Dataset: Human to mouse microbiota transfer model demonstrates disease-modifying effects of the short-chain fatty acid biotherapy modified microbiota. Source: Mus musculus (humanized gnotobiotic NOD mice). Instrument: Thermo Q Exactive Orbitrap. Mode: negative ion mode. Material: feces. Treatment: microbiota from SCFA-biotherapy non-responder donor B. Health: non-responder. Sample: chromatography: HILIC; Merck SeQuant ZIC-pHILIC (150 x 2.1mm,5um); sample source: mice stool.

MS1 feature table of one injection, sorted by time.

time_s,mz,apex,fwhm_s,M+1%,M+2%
979,307.1146,1.1e6,20,16,-
980,333.1496,3.7e5,17,-,-
981,130.5247,4.2e5,16,-,-
982,300.0125,4.8e5,17,-,-
982,247.0309,3.5e5,15,-,-
984,433.1819,1.8e6,21,26,-
984,230.0304,8.9e5,16,11,-
985,293.0992,8.9e5,28,14,-
985,168.0301,3.6e5,15,-,-
986,315.1309,2.3e6,18,16,-
986,325.0925,7.1e5,16,16,-
986,381.2140,5.8e5,15,24,-
986,437.1410,5.3e5,18,-,-
986,332.1113,3.4e5,44,-,-
986,336.0364,3.2e5,11,-,-
986,178.0719,2.3e6,16,7,-
986,90.9712,1.3e6,11,-,-
986,189.0039,3.7e5,14,-,-
987,352.0882,6.2e5,28,-,-
988,276.0722,2.2e6,20,14,-
988,298.0810,2.2e6,14,11,9
988,260.0344,1.3e6,16,11,-
988,282.1070,5.9e5,13,-,-
989,327.0831,1.8e6,14,13,-
989,323.1458,1.4e6,25,-,-
989,322.0777,1.2e6,18,23,-
989,163.0247,8.4e5,28,-,-
990,389.1315,6.7e5,16,17,-
990,289.0329,3.3e5,15,-,-
993,131.0348,5.3e5,21,-,-
993,141.9736,4.3e5,55,-,-
994,295.1297,8.2e5,15,-,-
994,251.1399,3.7e5,15,-,-
994,290.0872,3.4e5,16,-,-
995,203.0672,1.6e6,16,-,-
995,90.9712,1.2e6,4,-,-
995,270.0733,9.3e5,14,-,-
995,261.1454,6.9e5,18,14,-
995,187.0247,5.5e5,15,-,-
995,354.0751,4.1e5,21,-,-
995,161.0090,3.3e5,15,-,-
996,274.1045,1.1e6,19,11,-
996,347.1095,8.4e5,20,-,-
996,367.1982,5.9e5,16,18,-
997,364.1722,5.3e5,25,21,-
998,353.0720,2.8e6,25,-,-
998,138.9414,1.0e6,69,-,-
998,503.1612,1.3e6,44,25,-
998,182.9311,1.0e6,68,-,-
998,238.8590,6.7e5,35,-,-
998,200.9031,4.0e5,39,-,-
999,220.8870,1.7e6,50,-,-
999,274.1406,6.8e5,19,-,-
1000,487.3053,1.3e6,159,33,-
1000,316.0795,4.7e5,13,-,-
1001,469.2032,6.4e5,29,19,-
1002,90.9712,1.4e6,7,-,-
1002,260.9055,1.1e6,43,-,-
1002,280.0128,7.7e5,13,-,-
1002,216.9157,7.6e5,43,-,-
1002,513.3287,5.2e5,80,-,-
1002,331.1262,4.2e5,15,-,-
1003,118.9576,1.3e6,53,-,-
1003,489.3025,5.0e5,158,-,-
1004,204.9131,3.7e5,69,-,-
1004,133.0296,3.4e5,6,-,-
1004,139.5028,3.3e5,14,-,-
1005,236.8610,2.7e6,38,4,-
1005,336.8182,4.5e5,33,-,-
1006,95.9856,2.9e6,56,-,-
1006,198.9051,2.6e6,47,-,-
1006,247.1298,2.0e6,26,12,-
1006,298.8615,5.7e5,35,-,-
1006,227.0197,4.9e5,16,-,-
1006,254.8614,3.8e5,43,-,-
1006,89.0241,3.2e5,20,-,-
1007,389.1589,1.2e6,13,19,-
1008,273.0616,2.5e6,16,14,-
1008,193.0352,2.4e6,26,7,-
1008,299.1238,3.3e5,15,-,-
1009,255.0751,1.6e6,13,-,-
1009,162.9474,1.1e6,55,-,-
1009,324.0937,3.7e5,19,-,-
1009,239.1014,3.4e5,15,-,-
1010,172.9169,1.4e6,64,-,-
1011,154.9153,1.4e6,46,-,-
1011,90.9712,1.3e6,10,-,-
1011,432.1368,5.6e5,18,-,-
1011,161.9523,3.9e5,46,-,-
1012,451.3285,9.6e5,55,-,-
1012,394.1836,4.6e5,23,-,-
1012,145.0141,3.8e5,16,-,-
1013,279.0173,8.3e5,20,-,-
1013,713.4732,6.1e5,64,-,-
1013,345.2141,5.3e5,16,19,-
1013,348.1051,4.8e5,17,-,-
1013,356.0504,4.2e5,16,-,-
1013,194.9967,3.7e5,15,-,-
1013,229.0465,3.4e5,18,-,-
1013,677.4956,3.2e5,47,-,-
1014,318.0943,2.4e6,16,14,6
1014,283.0813,7.8e5,14,-,-
1015,96.9695,1.6e6,99,-,-
1016,179.0559,3.1e6,17,9,3
1016,200.9418,6.6e5,62,-,-
1016,158.5434,3.3e5,15,-,-
1018,241.0023,1.9e6,15,11,-
1018,189.0515,8.9e5,13,-,-
1019,289.1517,1.2e6,15,-,-
1019,253.0386,8.9e5,15,-,-
1019,277.1403,4.9e5,29,-,-
1019,307.0717,2.5e6,16,-,-
1019,275.0881,8.5e5,15,-,-
1019,358.1035,3.5e5,15,-,-
1019,223.0458,3.4e5,21,-,-
1020,287.0526,4.3e5,18,-,-
1020,455.1887,4.0e5,13,-,-
1021,393.0579,3.0e6,16,-,-
1021,371.2182,7.3e5,175,-,-
1021,317.0753,6.8e5,14,-,-
1021,395.0567,5.6e5,14,-,-
1021,345.0271,4.0e5,12,-,-
1021,477.0392,3.3e5,17,-,-
1022,317.1854,1.6e6,9,-,-
1022,455.0578,1.0e6,18,-,-
1022,217.0352,6.2e5,15,-,-
1022,713.2118,3.6e5,13,-,-
1023,90.9712,1.5e6,22,-,-
1023,263.1148,8.8e5,19,-,-
1023,320.1544,7.4e5,17,-,-
1023,308.0753,4.6e5,12,-,-
1023,343.0885,4.2e5,17,-,-
1023,463.0882,3.8e5,11,-,-
1023,158.0695,3.5e5,17,-,-
1024,415.1246,1.1e6,15,-,-
1024,299.0290,1.1e6,15,-,-
1024,380.1415,4.7e5,14,-,-
1024,488.1641,3.3e5,18,-,-
1025,317.1080,2.8e6,15,-,-
1025,579.2261,1.5e6,11,32,-
1025,953.4529,1.2e6,11,42,-
1025,359.1196,7.9e5,48,-,-
1025,130.0326,7.2e5,12,-,-
1025,262.0759,7.0e5,14,-,-
1025,493.0135,5.5e5,16,-,-
1025,345.1528,5.1e5,15,-,-
1025,439.0842,4.4e5,16,-,-
1025,394.0606,4.4e5,18,-,-
1025,351.0386,4.3e5,37,-,-
1025,453.0784,3.7e5,14,-,-
1026,711.2108,1.2e6,15,36,-
1026,267.0168,3.1e5,32,-,-
1027,377.0850,1.6e6,18,-,-
1027,674.2585,1.3e6,14,66,-
1027,657.2813,1.3e6,13,38,-
1027,991.4083,6.9e5,10,39,-
1027,233.1139,4.5e5,14,-,-
1027,335.1575,3.3e5,15,-,-
1028,95.9856,2.0e6,12,-,-
1028,515.1245,5.7e5,30,-,-
1028,419.1776,4.4e5,26,-,-
1028,131.0823,4.1e5,15,-,-
1028,243.0619,1.8e6,15,-,-
1028,317.0851,1.3e6,13,-,-
1028,317.2183,9.1e5,6,-,-
1028,438.1249,8.4e5,21,-,-
1028,695.2346,6.3e5,11,-,-
1028,353.1237,4.5e5,14,-,-
1028,323.0807,3.7e5,13,-,-
1028,187.0540,3.7e5,8,-,-
1030,450.2093,2.5e6,21,-,-
1030,299.1362,1.3e6,22,-,-
1030,375.1153,1.2e6,20,-,-
1030,259.0227,1.2e6,15,-,-
1030,203.0562,3.2e5,29,-,-
1031,322.0777,2.1e6,16,-,-
1031,665.2138,8.3e5,45,-,-
1032,389.1674,1.2e6,21,-,-
1032,291.1558,8.5e5,15,-,-
1032,191.0196,7.8e5,15,-,-
1032,400.1466,5.8e5,17,-,-
1032,260.0775,4.1e5,14,-,-
1033,452.1949,4.4e5,35,-,-
1033,827.2663,4.0e5,25,-,-
1034,333.1417,1.1e6,16,-,-
1034,336.0939,4.7e5,20,-,-
1035,317.2073,1.1e6,21,-,-
1036,388.1829,4.6e5,21,-,-
1036,380.0770,4.2e5,18,-,-
1036,625.3041,3.2e5,5,-,-
1037,451.1911,1.9e6,37,-,-
1037,348.1052,6.5e5,15,-,-
1037,225.1607,5.4e5,254,17,-
1037,325.1070,4.8e5,15,-,-
1038,175.0359,3.5e5,13,-,-
1039,276.0724,1.5e6,21,-,-
1039,304.0786,7.4e5,17,-,-
1039,449.1886,3.8e5,20,-,-
1039,423.1987,5.6e5,18,-,-
1039,189.0880,3.4e5,20,-,-
